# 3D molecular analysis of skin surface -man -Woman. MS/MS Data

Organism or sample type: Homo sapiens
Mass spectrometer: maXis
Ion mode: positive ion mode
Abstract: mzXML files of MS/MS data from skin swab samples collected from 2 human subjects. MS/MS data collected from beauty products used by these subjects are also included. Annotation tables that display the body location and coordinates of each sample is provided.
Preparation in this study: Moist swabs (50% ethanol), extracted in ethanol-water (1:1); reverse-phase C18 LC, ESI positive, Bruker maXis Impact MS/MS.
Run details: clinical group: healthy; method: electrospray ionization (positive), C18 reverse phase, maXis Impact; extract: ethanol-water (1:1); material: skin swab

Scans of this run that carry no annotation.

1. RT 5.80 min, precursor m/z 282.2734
282.276, 100%; 264.267, 32%; 153.965, 17%; 200.037, 13%; 249.039, 13%; 237.106, 12%; 135.110, 12%; 223.182, 12%; 96.080, 11%; 252.270, 11%; 121.101, 10%; 279.233, 10%; 280.238, 10%; 93.944, 10%; 263.199, 9%; 265.273, 9%; 156.096, 9%; 249.224, 9%; 279.303, 9%; 265.008, 8%; 265.183, 7%; 208.991, 6%; 183.026, 5%; 279.692, 4%; 119.083, 3%

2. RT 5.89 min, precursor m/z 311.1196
311.123, 100%; 293.212, 27%; 309.173, 21%; 142.939, 16%; 193.141, 15%; 149.065, 13%; 123.082, 13%; 209.134, 12%; 183.083, 12%; 277.207, 12%; 294.217, 12%; 105.067, 12%; 135.091, 12%; 209.800, 11%; 275.203, 11%; 148.990, 10%; 179.103, 10%; 273.166, 10%; 246.089, 10%; 276.211, 10%; 296.277, 10%; 309.207, 10%; 167.098, 9%; 291.208, 9%; 127.109, 9%; 193.122, 8%; 186.133, 7%

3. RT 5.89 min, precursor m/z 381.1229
379.249, 100%; 305.085, 59%; 379.198, 55%; 291.205, 53%; 158.117, 49%; 362.136, 48%; 370.199, 48%; 363.209, 44%; 93.074, 41%; 338.312, 40%; 340.358, 40%; 280.248, 39%; 341.145, 39%; 269.164, 38%; 370.031, 38%; 363.296, 37%; 233.196, 36%; 365.272, 36%; 231.143, 35%; 349.284, 35%; 361.962, 32%; 174.156, 31%; 236.995, 31%; 362.326, 31%; 379.296, 29%; 203.963, 28%; 343.125, 28%; 365.234, 28%

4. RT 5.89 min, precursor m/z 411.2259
409.194, 100%; 115.953, 60%; 164.089, 58%; 267.127, 58%; 404.218, 56%; 151.111, 49%; 404.661, 49%; 408.655, 48%; 300.127, 47%; 403.965, 46%; 409.271, 43%; 213.099, 41%; 334.287, 41%; 357.237, 41%; 409.087, 41%; 365.150, 40%; 227.064, 39%; 393.177, 39%; 311.128, 38%; 301.138, 37%; 253.142, 36%; 393.264, 36%; 122.930, 35%; 343.133, 35%; 367.165, 34%; 371.284, 34%; 395.303, 34%; 250.212, 33%

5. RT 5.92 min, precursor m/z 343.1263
282.281, 100%; 255.226, 83%; 163.073, 61%; 306.280, 57%; 88.948, 52%; 319.178, 42%; 328.934, 41%; 341.273, 41%; 296.295, 39%; 214.922, 38%; 136.918, 37%; 324.292, 37%; 207.170, 36%; 283.271, 35%; 297.340, 34%; 256.188, 33%; 299.173, 33%; 301.171, 33%; 105.033, 31%; 217.107, 31%; 323.251, 31%; 201.113, 28%; 300.167, 28%; 174.787, 27%; 306.216, 24%; 327.117, 24%; 260.077, 23%; 328.190, 23%

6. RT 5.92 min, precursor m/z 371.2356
371.240, 100%; 227.130, 35%; 255.229, 34%; 369.252, 22%; 125.026, 20%; 130.918, 20%; 201.150, 19%; 283.094, 18%; 325.176, 18%; 224.748, 17%; 281.135, 17%; 348.165, 17%; 112.102, 17%; 268.270, 17%; 291.681, 17%; 165.151, 17%; 368.948, 17%; 100.995, 16%; 169.106, 16%; 189.124, 16%; 353.014, 16%; 108.921, 15%; 214.992, 15%; 353.208, 15%; 369.166, 15%; 369.216, 15%; 107.087, 15%; 156.880, 15%

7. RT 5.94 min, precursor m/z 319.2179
260.758, 100%; 151.111, 90%; 305.868, 75%; 317.154, 70%; 143.105, 66%; 317.236, 63%; 104.062, 62%; 217.075, 61%; 289.147, 59%; 299.180, 59%; 209.051, 58%; 283.208, 58%; 317.319, 56%; 317.204, 52%; 151.066, 51%; 300.162, 49%; 280.232, 48%; 301.211, 48%; 302.214, 46%; 237.182, 45%; 277.168, 41%; 200.121, 38%; 281.222, 30%; 283.155, 27%; 277.244, 15%

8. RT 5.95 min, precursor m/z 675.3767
673.359, 100%; 673.414, 79%; 337.101, 64%; 331.182, 47%; 641.351, 45%; 670.986, 44%; 95.083, 43%; 315.120, 43%; 365.134, 43%; 313.186, 42%; 673.624, 42%; 463.320, 41%; 672.286, 39%; 397.293, 39%; 530.090, 39%; 628.397, 39%; 184.129, 38%; 290.096, 37%; 253.089, 36%; 141.052, 35%; 349.180, 35%; 420.252, 35%; 653.403, 35%; 209.149, 34%; 291.151, 34%; 594.554, 34%; 355.293, 34%; 467.308, 34%

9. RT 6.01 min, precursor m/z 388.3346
269.248, 100%; 386.336, 29%; 279.190, 22%; 254.243, 20%; 244.076, 16%; 354.159, 16%; 163.114, 15%; 332.172, 15%; 251.066, 15%; 251.836, 15%; 186.128, 15%; 357.192, 14%; 279.223, 14%; 319.192, 13%; 370.222, 13%; 386.286, 13%; 126.054, 13%; 144.099, 12%; 238.152, 11%; 267.222, 11%; 270.248, 11%; 271.262, 11%; 349.117, 11%; 355.223, 11%; 367.439, 11%; 345.212, 11%; 328.263, 10%; 255.252, 10%

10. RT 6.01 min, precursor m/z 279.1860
139.076, 100%; 135.112, 93%; 166.078, 78%; 237.204, 78%; 153.092, 76%; 277.178, 76%; 219.215, 67%; 277.161, 65%; 165.049, 63%; 222.181, 61%; 133.100, 59%; 277.168, 59%; 277.215, 59%; 235.133, 57%; 93.955, 56%; 208.102, 54%; 215.909, 41%; 214.013, 31%; 96.973, 22%

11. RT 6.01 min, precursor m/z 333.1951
331.176, 100%; 215.100, 54%; 249.121, 52%; 137.058, 50%; 220.124, 49%; 181.208, 46%; 315.218, 45%; 233.147, 44%; 329.399, 44%; 271.209, 42%; 105.031, 40%; 239.216, 38%; 252.234, 37%; 98.076, 36%; 230.009, 36%; 257.819, 36%; 167.139, 35%; 221.123, 35%; 291.192, 33%; 331.213, 31%; 157.065, 28%; 227.064, 28%; 281.222, 28%; 299.166, 28%; 242.158, 26%; 288.133, 25%; 278.219, 21%; 315.155, 17%

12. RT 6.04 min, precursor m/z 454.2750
255.230, 100%; 438.258, 40%; 255.306, 38%; 452.254, 34%; 125.098, 31%; 321.903, 31%; 279.189, 30%; 327.199, 30%; 404.241, 30%; 435.239, 30%; 275.200, 29%; 400.170, 29%; 163.025, 27%; 235.160, 27%; 381.225, 27%; 435.293, 27%; 266.230, 26%; 269.236, 26%; 283.151, 26%; 289.177, 26%; 370.222, 26%; 175.108, 26%; 351.676, 26%; 428.171, 26%; 220.118, 25%; 355.114, 25%; 377.232, 25%; 451.173, 25%

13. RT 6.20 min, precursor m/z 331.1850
331.189, 100%; 313.178, 59%; 92.928, 31%; 105.033, 27%; 182.115, 25%; 329.203, 25%; 139.104, 23%; 107.085, 22%; 220.213, 22%; 135.050, 20%; 315.183, 20%; 105.070, 19%; 289.158, 19%; 202.185, 17%; 224.752, 17%; 265.741, 17%; 251.003, 16%; 163.147, 15%; 314.188, 15%; 201.114, 13%; 133.866, 11%; 329.664, 9%; 119.088, 8%; 278.260, 8%; 137.849, 5%; 235.170, 5%

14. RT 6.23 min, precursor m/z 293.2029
293.206, 100%; 291.193, 58%; 143.102, 20%; 291.154, 19%; 170.980, 18%; 233.151, 17%; 173.136, 16%; 276.761, 16%; 205.170, 16%; 123.082, 15%; 261.234, 14%; 171.136, 14%; 196.132, 14%; 204.766, 13%; 277.241, 13%; 291.294, 12%; 235.213, 12%; 180.133, 11%; 225.107, 6%; 251.073, 5%; 173.886, 4%

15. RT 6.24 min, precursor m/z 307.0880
163.077, 100%; 105.031, 60%; 305.169, 50%; 179.103, 30%; 223.140, 30%; 273.183, 30%; 218.985, 28%; 305.203, 28%; 109.098, 27%; 179.067, 27%; 269.210, 27%; 305.302, 27%; 151.114, 26%; 163.101, 26%; 245.157, 26%; 271.059, 26%; 153.090, 26%; 245.191, 25%; 291.196, 25%; 109.063, 24%; 240.224, 24%; 171.102, 22%; 280.065, 21%; 163.941, 20%; 191.138, 20%; 292.198, 20%; 194.152, 19%; 132.859, 19%

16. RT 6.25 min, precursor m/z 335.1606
254.223, 100%; 253.212, 91%; 333.203, 84%; 191.114, 69%; 233.147, 69%; 289.188, 60%; 230.810, 56%; 165.087, 53%; 333.167, 47%; 306.683, 41%; 317.214, 41%; 175.900, 39%; 335.157, 39%; 207.145, 37%; 235.136, 37%; 236.098, 16%

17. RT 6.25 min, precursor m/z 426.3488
307.259, 100%; 357.148, 67%; 308.292, 60%; 257.167, 46%; 211.076, 35%; 265.899, 35%; 404.994, 35%; 171.105, 33%; 351.126, 33%; 385.109, 31%; 117.061, 30%; 423.162, 30%; 130.048, 29%; 355.835, 29%; 325.172, 28%; 366.342, 28%; 267.059, 28%; 394.208, 27%; 215.103, 26%; 399.195, 26%; 392.161, 25%; 409.271, 24%; 168.108, 24%; 259.099, 24%; 260.170, 22%; 243.834, 22%; 312.232, 22%; 410.153, 22%

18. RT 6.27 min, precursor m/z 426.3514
426.354, 100%; 357.131, 23%; 395.763, 23%; 357.141, 20%; 312.197, 19%; 371.184, 18%; 262.109, 17%; 369.136, 17%; 356.147, 17%; 78.909, 16%; 298.217, 16%; 252.238, 15%; 273.137, 15%; 358.148, 15%; 410.251, 15%; 201.164, 15%; 357.079, 15%; 405.159, 14%; 410.158, 14%; 249.146, 14%; 383.252, 14%; 411.332, 14%; 171.099, 13%; 283.268, 13%; 305.151, 13%; 407.297, 13%; 285.144, 12%; 395.185, 12%

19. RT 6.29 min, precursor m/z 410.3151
125.111, 100%; 193.202, 98%; 225.119, 86%; 249.074, 78%; 165.133, 75%; 391.290, 73%; 155.078, 68%; 393.265, 68%; 109.050, 64%; 258.235, 64%; 369.235, 64%; 351.128, 63%; 385.911, 63%; 405.151, 61%; 390.306, 54%; 223.203, 53%; 385.958, 53%; 377.736, 51%; 408.185, 47%; 408.282, 47%; 393.371, 46%; 341.208, 42%; 348.147, 41%; 405.447, 41%; 163.213, 39%; 299.321, 39%

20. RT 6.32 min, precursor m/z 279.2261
123.085, 100%; 223.175, 90%; 95.105, 88%; 109.099, 85%; 163.116, 85%; 205.156, 85%; 211.175, 83%; 239.136, 82%; 96.095, 80%; 209.152, 80%; 193.161, 75%; 123.118, 72%; 193.089, 72%; 181.117, 67%; 93.070, 65%; 159.117, 63%; 164.160, 63%; 263.119, 63%; 186.133, 62%; 137.144, 60%; 254.836, 58%; 235.133, 57%; 259.134, 55%; 161.132, 53%; 261.221, 53%; 277.211, 52%; 249.190, 48%; 132.092, 43%

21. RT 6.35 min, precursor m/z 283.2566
115.078, 100%; 268.333, 82%; 248.242, 72%; 136.127, 68%; 223.096, 65%; 205.219, 63%; 219.174, 63%; 263.161, 63%; 231.179, 62%; 241.008, 62%; 251.192, 58%; 281.175, 57%; 205.119, 52%; 179.151, 51%; 268.300, 48%; 209.045, 43%; 164.117, 42%; 243.194, 40%

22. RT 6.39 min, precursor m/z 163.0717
163.074, 100%; 105.034, 96%; 106.038, 48%; 123.040, 35%; 107.858, 9%

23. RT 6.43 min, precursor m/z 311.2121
191.108, 100%; 192.186, 100%; 291.206, 85%; 105.957, 82%; 249.185, 77%; 159.085, 75%; 161.107, 75%; 136.056, 74%; 149.058, 72%; 105.074, 69%; 309.200, 67%; 309.159, 64%; 135.043, 62%; 191.968, 62%; 235.225, 62%; 249.112, 62%; 185.070, 61%; 195.138, 59%; 197.114, 59%; 110.061, 56%; 162.109, 56%; 293.216, 56%; 113.058, 54%; 179.066, 38%; 235.124, 31%; 135.085, 20%

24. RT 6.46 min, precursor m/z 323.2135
323.218, 100%; 161.091, 18%; 275.150, 17%; 135.077, 15%; 263.901, 15%; 321.235, 15%; 126.880, 14%; 321.208, 14%; 238.840, 14%; 134.004, 13%; 96.072, 13%; 135.112, 13%; 158.974, 12%; 131.865, 12%; 209.192, 12%; 293.178, 11%; 137.130, 11%; 193.125, 11%; 283.077, 10%; 267.261, 9%; 139.118, 9%; 269.109, 8%; 285.278, 8%; 261.089, 8%; 321.011, 7%

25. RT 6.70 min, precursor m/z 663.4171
245.137, 100%; 660.404, 68%; 628.880, 67%; 661.428, 54%; 339.152, 52%; 313.277, 49%; 96.080, 48%; 608.946, 46%; 300.182, 45%; 485.366, 44%; 645.465, 44%; 221.117, 43%; 349.137, 43%; 308.879, 42%; 227.202, 40%; 637.691, 40%; 393.284, 39%; 628.365, 39%; 650.953, 39%; 267.189, 39%; 629.360, 38%; 184.075, 37%; 536.308, 37%; 544.957, 37%; 661.328, 35%; 381.124, 33%; 154.962, 33%; 161.089, 33%

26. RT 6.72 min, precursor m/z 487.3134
485.288, 100%; 239.148, 69%; 408.330, 68%; 401.162, 51%; 407.342, 44%; 419.175, 34%; 485.796, 29%; 388.146, 28%; 213.992, 27%; 155.014, 26%; 292.069, 25%; 379.684, 24%; 241.165, 23%; 427.110, 22%; 366.170, 21%; 485.115, 20%; 89.951, 19%; 221.076, 19%; 223.167, 19%; 255.234, 19%; 403.258, 19%; 434.301, 19%; 167.067, 18%; 277.019, 18%; 471.314, 18%; 240.983, 18%; 247.121, 18%; 279.196, 18%

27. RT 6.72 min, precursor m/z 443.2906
441.410, 100%; 363.311, 50%; 333.094, 41%; 423.318, 41%; 300.672, 40%; 413.842, 37%; 199.123, 34%; 158.077, 34%; 202.967, 34%; 441.348, 34%; 128.958, 32%; 144.910, 32%; 312.261, 32%; 347.178, 31%; 145.085, 30%; 221.970, 30%; 203.060, 30%; 289.002, 28%; 441.206, 28%; 335.292, 28%; 349.675, 27%; 383.202, 27%; 284.281, 26%; 333.207, 26%; 347.698, 26%; 425.310, 26%; 293.148, 26%; 325.212, 25%

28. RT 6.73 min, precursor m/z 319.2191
288.823, 100%; 204.088, 98%; 281.192, 90%; 272.700, 83%; 285.238, 83%; 317.204, 81%; 225.092, 72%; 239.838, 71%; 283.265, 71%; 303.228, 71%; 302.203, 64%; 264.324, 62%; 317.285, 53%; 206.140, 45%; 260.025, 40%; 207.130, 34%; 196.966, 22%

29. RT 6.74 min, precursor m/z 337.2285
221.111, 100%; 283.164, 91%; 181.077, 85%; 207.134, 85%; 231.197, 83%; 335.194, 81%; 291.212, 78%; 329.165, 76%; 184.102, 75%; 165.095, 71%; 319.233, 68%; 335.135, 64%; 285.184, 63%; 190.237, 61%; 193.166, 61%; 241.091, 61%; 216.896, 59%; 306.777, 59%; 335.227, 59%; 249.115, 56%; 299.190, 56%; 292.205, 54%; 295.206, 53%; 335.263, 53%; 317.810, 51%; 207.093, 49%; 270.263, 47%; 292.235, 47%

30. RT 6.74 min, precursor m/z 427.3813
324.326, 100%; 325.327, 30%; 309.281, 19%; 232.024, 15%; 218.988, 13%; 289.137, 13%; 212.853, 12%; 410.301, 12%; 336.686, 12%; 409.235, 12%; 348.143, 11%; 359.188, 11%; 363.695, 11%; 204.990, 11%; 425.279, 11%; 217.204, 10%; 338.998, 10%; 190.869, 10%; 324.064, 10%; 253.047, 9%; 285.248, 9%; 271.183, 9%; 408.338, 9%; 425.247, 9%; 265.199, 9%; 227.172, 9%; 121.061, 8%; 173.131, 8%

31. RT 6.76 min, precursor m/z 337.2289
291.196, 100%; 191.141, 88%; 121.068, 67%; 335.184, 57%; 329.197, 55%; 319.263, 54%; 222.148, 52%; 283.721, 51%; 319.228, 48%; 335.219, 48%; 207.102, 46%; 192.147, 42%; 264.208, 42%; 166.119, 40%; 203.174, 38%; 303.155, 35%; 207.130, 27%; 335.256, 27%; 210.995, 21%; 239.080, 21%; 315.141, 19%; 330.307, 19%; 247.196, 17%; 334.294, 17%; 85.033, 10%; 333.989, 10%

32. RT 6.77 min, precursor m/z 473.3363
473.337, 100%; 320.217, 49%; 471.346, 47%; 173.128, 46%; 144.080, 44%; 166.083, 43%; 359.224, 40%; 137.055, 39%; 219.144, 39%; 433.143, 39%; 287.137, 37%; 309.292, 36%; 320.694, 33%; 365.131, 33%; 413.247, 33%; 451.140, 32%; 470.347, 32%; 319.210, 31%; 283.264, 31%; 463.243, 31%; 236.141, 30%; 310.283, 30%; 367.134, 28%; 370.391, 28%; 149.094, 28%; 187.139, 28%; 444.349, 28%; 276.999, 27%

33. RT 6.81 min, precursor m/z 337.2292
335.722, 100%; 193.084, 95%; 227.133, 91%; 238.232, 89%; 228.930, 84%; 86.992, 78%; 331.407, 76%; 244.895, 75%; 317.253, 75%; 141.163, 73%; 205.124, 71%; 255.097, 71%; 257.052, 71%; 335.257, 71%; 291.181, 67%; 149.929, 65%; 261.214, 55%; 175.106, 47%; 157.809, 45%; 328.172, 40%; 334.957, 33%; 334.775, 24%

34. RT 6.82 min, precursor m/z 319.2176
107.076, 100%; 245.983, 87%; 283.255, 87%; 317.176, 84%; 132.827, 78%; 278.176, 78%; 298.808, 76%; 180.103, 75%; 178.820, 73%; 240.088, 73%; 317.211, 71%; 151.096, 67%; 127.006, 65%; 155.103, 64%; 299.248, 55%; 247.233, 51%; 314.823, 15%

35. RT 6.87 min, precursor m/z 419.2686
417.381, 100%; 311.290, 67%; 416.380, 45%; 349.228, 40%; 318.257, 39%; 330.343, 39%; 132.102, 38%; 162.058, 38%; 205.056, 38%; 299.176, 37%; 309.215, 37%; 198.096, 37%; 280.892, 36%; 416.882, 34%; 163.076, 33%; 299.290, 33%; 199.157, 32%; 417.222, 32%; 312.310, 31%; 177.111, 31%; 233.731, 31%; 315.314, 31%; 318.190, 31%; 296.178, 30%; 416.917, 29%; 227.160, 28%; 392.270, 28%; 399.315, 28%

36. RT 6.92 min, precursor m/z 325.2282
249.190, 100%; 165.968, 87%; 322.733, 82%; 247.246, 74%; 293.922, 72%; 155.048, 67%; 323.291, 67%; 245.194, 66%; 259.159, 66%; 301.124, 66%; 285.267, 64%; 127.040, 62%; 235.237, 61%; 303.325, 59%; 231.176, 57%; 161.962, 54%; 309.278, 52%; 323.205, 51%; 250.952, 49%; 265.140, 49%; 266.757, 49%; 202.122, 48%; 247.268, 48%; 310.150, 48%; 283.932, 46%; 323.258, 46%; 216.079, 39%; 300.306, 29%

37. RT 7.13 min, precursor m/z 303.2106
145.087, 100%; 201.141, 39%; 264.197, 37%; 147.103, 33%; 186.054, 31%; 82.934, 28%; 300.285, 22%; 248.151, 21%; 183.104, 20%; 269.174, 20%; 146.089, 18%; 174.085, 15%; 301.159, 12%; 283.271, 6%

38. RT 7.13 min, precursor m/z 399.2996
311.293, 100%; 283.292, 32%; 195.118, 29%; 283.091, 29%; 312.299, 28%; 317.182, 28%; 299.186, 27%; 370.954, 26%; 392.798, 26%; 328.032, 25%; 365.326, 25%; 397.324, 25%; 376.016, 25%; 229.087, 24%; 324.318, 24%; 381.319, 24%; 332.818, 23%; 306.177, 22%; 361.285, 21%; 109.107, 21%; 243.200, 20%; 191.047, 19%; 340.362, 19%; 224.051, 18%; 237.771, 18%

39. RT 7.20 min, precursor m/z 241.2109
205.194, 100%; 149.133, 84%; 223.200, 67%; 206.199, 48%; 123.118, 47%; 111.115, 41%; 95.087, 37%; 153.128, 35%; 181.159, 32%; 183.145, 30%; 93.074, 29%; 121.100, 26%; 135.118, 26%; 130.091, 25%; 203.176, 24%; 223.112, 23%; 97.061, 23%; 125.096, 22%; 143.108, 22%; 117.065, 22%; 198.923, 21%; 199.162, 21%; 157.114, 21%; 221.185, 20%; 115.077, 20%; 92.063, 19%; 110.106, 19%; 167.144, 19%

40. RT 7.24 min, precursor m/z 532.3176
529.347, 100%; 530.353, 66%; 311.293, 58%; 397.261, 37%; 312.324, 35%; 262.151, 35%; 312.130, 35%; 401.756, 34%; 509.530, 34%; 188.096, 32%; 471.318, 32%; 370.272, 30%; 509.269, 30%; 364.021, 29%; 490.293, 29%; 271.704, 29%; 420.447, 29%; 512.364, 29%; 222.047, 28%; 179.073, 27%; 197.095, 27%; 341.277, 27%; 453.295, 27%; 105.031, 27%; 267.202, 27%; 384.133, 27%; 415.293, 27%; 529.421, 27%

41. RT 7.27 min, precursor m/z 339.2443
339.248, 100%; 337.107, 47%; 153.053, 24%; 206.252, 14%; 199.053, 12%; 247.202, 11%; 224.241, 11%; 337.661, 11%; 265.089, 11%; 223.066, 10%; 170.156, 10%; 337.201, 10%; 167.062, 10%; 212.272, 9%; 275.243, 9%; 265.247, 9%; 297.227, 9%; 217.137, 8%; 299.052, 8%; 166.939, 8%; 296.295, 8%; 197.117, 7%; 209.114, 7%; 249.885, 7%; 335.731, 7%; 323.273, 6%; 333.665, 6%; 333.756, 5%

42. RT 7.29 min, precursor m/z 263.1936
261.107, 100%; 253.184, 36%; 176.111, 32%; 263.192, 29%; 175.146, 27%; 165.131, 26%; 131.083, 25%; 112.072, 24%; 233.090, 23%; 247.240, 22%; 175.080, 19%; 217.052, 19%; 231.213, 18%; 194.152, 14%; 260.864, 13%; 250.225, 12%

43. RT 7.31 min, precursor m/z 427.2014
425.293, 100%; 304.151, 66%; 311.326, 63%; 331.676, 60%; 236.147, 57%; 425.211, 57%; 348.314, 52%; 365.310, 52%; 385.186, 51%; 107.951, 49%; 359.226, 48%; 141.168, 47%; 180.969, 47%; 376.170, 47%; 247.133, 45%; 311.290, 45%; 397.190, 45%; 211.930, 44%; 425.257, 44%; 311.182, 43%; 379.261, 43%; 124.993, 42%; 309.275, 42%; 380.961, 42%; 238.057, 41%; 246.058, 40%; 334.880, 40%; 373.823, 40%

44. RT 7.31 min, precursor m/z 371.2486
369.299, 100%; 367.245, 49%; 369.383, 49%; 273.189, 43%; 237.130, 42%; 260.163, 42%; 95.083, 42%; 351.199, 42%; 227.055, 41%; 177.089, 40%; 326.185, 40%; 272.194, 36%; 275.180, 36%; 339.654, 36%; 353.248, 36%; 324.315, 35%; 338.218, 33%; 348.195, 32%; 139.001, 31%; 165.074, 31%; 131.931, 31%; 283.195, 31%; 327.391, 31%; 340.223, 29%; 354.301, 29%; 219.138, 28%; 306.251, 28%; 352.950, 28%

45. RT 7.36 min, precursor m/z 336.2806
336.285, 100%; 291.197, 32%; 277.751, 24%; 141.126, 18%; 123.038, 15%; 227.133, 15%; 279.719, 15%; 235.093, 15%; 125.107, 15%; 146.106, 15%; 167.992, 14%; 308.879, 14%; 334.229, 13%; 107.871, 13%; 189.845, 13%; 211.198, 13%; 307.373, 13%; 257.736, 12%; 324.882, 12%; 181.160, 11%; 259.798, 11%; 263.232, 11%; 325.287, 11%; 292.212, 11%; 245.185, 10%; 296.220, 10%; 192.782, 10%; 309.264, 10%

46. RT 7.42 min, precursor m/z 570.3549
567.885, 100%; 568.348, 86%; 111.080, 48%; 289.235, 43%; 567.352, 43%; 484.948, 39%; 561.048, 39%; 210.114, 38%; 467.286, 37%; 538.287, 36%; 568.458, 36%; 303.082, 35%; 521.314, 35%; 559.884, 34%; 568.827, 34%; 368.347, 33%; 429.247, 33%; 461.270, 33%; 538.818, 33%; 567.440, 33%; 201.156, 32%; 559.381, 32%; 567.231, 32%; 567.985, 32%; 80.936, 31%; 432.378, 31%; 472.273, 31%

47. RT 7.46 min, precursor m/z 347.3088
149.126, 100%; 187.158, 96%; 110.973, 94%; 165.079, 92%; 207.093, 90%; 324.695, 84%; 235.240, 82%; 279.306, 80%; 133.091, 78%; 345.237, 76%; 345.152, 72%; 295.240, 70%; 151.099, 68%; 186.117, 68%; 313.274, 68%; 291.205, 58%; 211.059, 50%; 345.271, 42%; 177.039, 34%

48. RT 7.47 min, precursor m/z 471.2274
147.082, 100%; 351.206, 91%; 229.156, 90%; 469.312, 83%; 166.099, 81%; 188.107, 77%; 269.266, 75%; 143.071, 74%; 468.479, 74%; 204.119, 71%; 327.285, 71%; 468.066, 71%; 315.271, 70%; 343.144, 68%; 187.147, 67%; 207.139, 64%; 453.349, 59%; 173.136, 58%; 308.093, 58%; 334.203, 58%; 395.898, 58%; 263.122, 57%; 351.318, 55%; 415.321, 55%; 423.289, 55%; 435.251, 55%; 221.129, 54%; 272.302, 54%

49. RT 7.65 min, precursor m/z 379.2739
250.087, 100%; 232.076, 37%; 312.197, 35%; 320.880, 31%; 298.213, 30%; 289.245, 29%; 321.247, 29%; 124.080, 27%; 263.125, 25%; 204.080, 24%; 251.101, 24%; 317.158, 23%; 317.285, 23%; 363.304, 21%; 377.240, 21%; 152.993, 20%; 186.122, 20%; 271.242, 20%; 235.750, 19%; 321.179, 18%; 294.178, 18%; 145.176, 17%; 352.823, 16%; 215.261, 12%; 227.166, 9%; 375.453, 7%

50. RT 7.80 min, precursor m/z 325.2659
325.270, 100%; 109.112, 5%; 280.231, 4%; 211.206, 3%; 273.946, 3%; 142.971, 3%; 191.108, 3%; 304.293, 3%; 123.118, 3%; 103.072, 3%; 233.235, 3%; 255.780, 3%; 290.686, 3%; 98.880, 3%; 305.168, 3%; 109.939, 3%; 215.938, 3%; 285.271, 2%; 137.100, 2%; 279.239, 2%; 185.149, 2%; 165.130, 2%; 311.297, 2%; 264.311, 2%

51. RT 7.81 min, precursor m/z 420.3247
171.138, 100%; 172.141, 21%; 420.329, 21%; 137.067, 18%; 339.289, 18%; 402.275, 16%; 403.313, 16%; 209.166, 14%; 338.298, 14%; 265.192, 13%; 282.090, 13%; 340.285, 13%; 375.024, 13%; 173.162, 12%; 181.025, 12%; 418.302, 12%; 171.196, 11%; 400.325, 10%; 381.209, 9%; 89.974, 9%; 97.983, 9%; 417.343, 9%; 401.162, 8%; 364.063, 8%; 308.222, 8%; 336.667, 8%; 417.770, 8%; 403.341, 7%
